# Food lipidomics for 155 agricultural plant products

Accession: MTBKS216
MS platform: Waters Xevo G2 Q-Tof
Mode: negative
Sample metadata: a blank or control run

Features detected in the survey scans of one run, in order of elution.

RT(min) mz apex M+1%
10.90 697.463 1.3e2 -
10.90 146.964 2.7e2 -
10.90 135.058 1.5e2 -
10.91 124.050 2.0e2 -
10.91 182.837 1.9e2 -
10.91 199.803 1.1e2 -
10.92 322.716 2.8e2 -
10.92 320.718 2.7e2 -
10.92 123.056 1.8e2 -
10.92 137.011 1.8e2 -
10.92 697.483 1.4e2 -
10.92 187.943 2.1e2 -
10.92 136.052 1.0e2 -
10.92 693.454 3.2e2 -
10.92 148.051 2.3e2 -
10.92 154.923 1.8e2 -
10.93 320.708 3.7e2 -
10.93 197.805 2.8e2 -
10.93 324.721 2.5e2 -
10.93 672.467 2.5e2 -
10.93 141.937 1.3e2 -
10.93 139.003 1.1e2 -
10.93 146.969 1.5e2 -
10.94 106.042 2.6e2 -
10.94 146.878 1.9e2 -
10.94 755.424 1.0e2 -
10.95 325.187 1.3e2 -
10.95 257.823 1.7e2 -
10.95 219.843 1.4e2 -
10.95 106.037 1.4e2 -
10.96 322.713 4.0e2 -
10.96 120.023 1.4e2 -
10.96 697.495 9.8e1 -
10.96 195.807 2.8e2 -
10.96 121.028 1.5e2 -
10.96 124.054 1.3e2 -
10.97 669.441 2.1e2 -
10.97 758.445 1.6e2 -
10.97 144.879 3.9e2 -
10.97 127.049 1.8e2 -
